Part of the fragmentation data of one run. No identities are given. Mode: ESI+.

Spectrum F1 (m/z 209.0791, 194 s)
```
84.9598/0.08
99.0674/0.08
130.9997/0.08
134.0338/0.09
147.0326/0.08
175.0992/0.08
181.0722/0.10
191.0709/0.11
205.9870/0.08
209.0802/1.00
```

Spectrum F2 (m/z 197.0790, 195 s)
```
83.0134/0.16
113.9454/0.09
123.0424/0.18
151.0639/0.14
167.0490/0.10
167.9524/0.10
170.9749/0.11
175.0506/0.09
177.0044/0.10
197.0814/1.00
```

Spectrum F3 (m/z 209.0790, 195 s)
```
86.9888/0.09
99.0787/0.07
115.0312/0.07
132.0496/0.06
143.0315/0.14
158.9721/0.08
181.0748/0.08
186.9567/0.10
205.0404/0.07
209.0803/1.00
```

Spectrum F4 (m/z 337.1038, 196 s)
```
85.0399/0.37
115.9539/0.39
118.0589/0.44
164.0819/0.42
166.0855/0.50
181.0843/1.00
279.0757/0.64
291.0048/0.59
291.0802/0.63
302.1238/0.39
```

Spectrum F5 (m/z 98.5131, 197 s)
```
77.9994/0.72
80.0530/0.61
87.0046/1.00
96.0081/0.87
```

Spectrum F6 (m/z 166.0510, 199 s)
```
84.9621/1.00
85.0296/0.09
120.0263/0.11
120.0825/0.19
125.9884/0.43
138.0553/0.21
148.1002/0.12
149.0650/0.11
151.9936/0.11
166.0522/0.13
```

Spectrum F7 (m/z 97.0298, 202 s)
```
80.9762/0.53
87.0440/1.00
```

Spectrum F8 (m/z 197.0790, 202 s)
```
83.0141/0.22
96.0465/0.09
105.0325/0.09
123.0431/0.22
154.0491/0.09
155.9433/0.09
177.0588/0.09
179.0746/0.21
179.9773/0.08
197.0776/1.00
```

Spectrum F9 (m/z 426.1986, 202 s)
```
110.0710/0.21
111.0765/0.12
208.0734/0.19
251.1330/0.13
290.8761/0.14
295.1095/0.20
302.0842/0.13
372.1956/0.21
408.1783/0.28
426.1992/1.00
```

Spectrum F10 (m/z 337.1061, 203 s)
```
150.0546/0.13
154.0443/0.13
203.9561/0.14
210.0911/0.13
219.0252/0.13
244.0509/0.15
244.9353/0.12
245.0712/0.13
331.2154/0.22
337.1027/1.00
```

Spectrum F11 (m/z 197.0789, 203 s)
```
83.0098/0.20
109.9940/0.09
123.0429/0.27
153.0478/0.08
153.0732/0.09
154.9420/0.07
172.9757/0.07
179.0669/0.07
188.9223/0.08
197.0784/1.00
```

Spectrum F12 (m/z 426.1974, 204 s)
```
110.0733/0.19
150.9769/0.14
193.0361/0.12
209.0727/0.15
251.0992/0.12
256.1520/0.18
295.1060/0.24
321.0393/0.13
408.1891/0.23
426.2018/1.00
```

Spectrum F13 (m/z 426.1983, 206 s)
```
110.0731/0.40
136.0511/0.13
252.1160/0.11
270.1694/0.16
283.0385/0.11
295.0977/0.20
318.0090/0.10
349.1371/0.11
408.8432/0.11
426.1992/1.00
```

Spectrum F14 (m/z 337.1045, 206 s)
```
88.0417/0.58
140.0032/0.51
176.0868/0.57
205.0539/0.52
242.1264/0.49
243.9879/1.00
245.9539/0.56
274.9810/0.54
291.0898/0.53
304.9136/0.49
```

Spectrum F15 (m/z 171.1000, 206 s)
```
84.9594/0.10
88.9540/0.11
115.0683/0.10
122.0329/0.10
125.9862/0.11
131.9318/0.10
147.0648/0.09
155.9757/0.09
165.0064/0.11
171.1008/1.00
```

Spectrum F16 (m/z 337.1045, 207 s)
```
190.0208/0.11
208.0045/0.12
210.0748/0.12
255.9997/0.11
275.9773/0.11
288.0690/0.12
291.9260/0.13
303.0399/0.12
311.1752/0.11
337.1036/1.00
```

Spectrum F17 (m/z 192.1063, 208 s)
```
97.0658/0.43
99.0500/0.27
105.9621/0.57
115.0771/0.62
121.9680/0.29
131.0266/0.18
135.0466/0.42
146.9810/0.20
175.0789/1.00
192.1042/0.21
```

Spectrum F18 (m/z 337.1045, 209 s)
```
80.9077/0.08
84.9615/0.08
168.9668/0.10
191.1044/0.09
252.9827/0.10
258.9750/0.10
268.9539/0.09
309.0237/0.10
316.8963/0.08
337.1068/1.00
```

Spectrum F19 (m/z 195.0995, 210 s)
```
109.9582/0.20
131.0022/0.11
135.0449/0.46
136.0552/0.15
136.9372/0.19
144.0126/0.11
148.0342/0.10
170.9813/0.11
184.0976/0.11
195.0981/1.00
```

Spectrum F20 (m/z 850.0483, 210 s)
```
212.9131/0.06
227.9240/0.07
248.9185/0.11
269.9390/0.05
319.9362/0.08
675.9737/0.07
807.9988/1.00
809.0124/0.13
810.0135/0.07
850.0525/0.15
```

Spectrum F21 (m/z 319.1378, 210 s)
```
86.0975/0.06
118.0855/0.05
171.0993/1.00
172.1044/0.09
173.1284/0.19
174.1325/0.05
188.0728/0.14
201.1228/0.05
221.0858/0.05
319.1347/0.42
```

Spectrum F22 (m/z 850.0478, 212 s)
```
115.0371/0.06
171.0986/0.06
235.9521/0.06
236.9581/0.06
573.3135/0.10
676.0109/0.11
693.9849/0.07
808.0011/1.00
809.0085/0.33
850.0457/0.21
```

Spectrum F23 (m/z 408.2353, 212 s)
```
159.0955/0.19
160.0768/0.21
205.0712/0.41
243.1481/0.21
251.0841/0.37
262.0239/0.23
263.1400/0.23
380.2350/0.22
393.1949/0.19
408.2359/1.00
```

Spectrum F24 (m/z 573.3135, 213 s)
```
112.0893/0.07
209.1429/0.06
223.0500/0.04
223.1063/0.04
254.1599/0.06
320.1618/0.08
375.0396/0.05
417.2035/0.06
556.3032/0.10
573.3139/1.00
```

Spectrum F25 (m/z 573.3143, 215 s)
```
177.1021/0.12
320.1602/0.18
335.0322/0.11
368.9433/0.14
382.2995/0.11
417.2138/0.15
478.0484/0.11
516.0650/0.12
556.2968/0.12
573.3127/1.00
```

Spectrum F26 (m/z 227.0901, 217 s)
```
128.9508/0.13
131.0031/0.22
146.9632/0.21
154.9658/0.13
167.0740/0.14
181.9491/0.22
186.9587/0.20
204.9739/0.30
215.0129/0.11
227.0906/1.00
```

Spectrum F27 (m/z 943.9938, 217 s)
```
280.0755/0.19
311.1239/0.20
409.9867/0.19
478.7867/0.14
555.1024/0.15
717.8054/0.14
725.4819/0.18
749.4082/0.16
829.9159/0.15
943.9839/1.00
```

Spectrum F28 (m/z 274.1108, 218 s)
```
85.0294/0.19
105.0724/0.26
133.0668/0.75
151.0776/0.40
161.0582/0.46
179.0703/0.48
197.0792/0.23
217.9637/0.19
257.0824/1.00
274.1125/0.53
```

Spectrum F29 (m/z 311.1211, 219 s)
```
154.0753/0.22
169.0528/0.13
180.0032/0.11
199.0445/0.11
212.9953/0.15
235.1143/0.18
239.0420/0.13
269.9791/0.13
288.9701/0.11
311.1255/1.00
```

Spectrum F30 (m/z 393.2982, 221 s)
```
144.0042/0.18
205.0968/0.42
223.0923/0.18
224.9747/0.18
225.0740/0.23
273.0361/0.18
336.9361/0.18
354.4302/0.17
373.3120/0.18
393.2956/1.00
```

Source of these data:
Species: Mus musculus
Instrument: maXis 4G
Preparation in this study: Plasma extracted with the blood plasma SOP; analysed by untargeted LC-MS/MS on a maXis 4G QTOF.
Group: germ-free mouse
Data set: Nobel twin study blood plasma
Keywords: blood, serum, twins, NAFLD, Cirrhosis
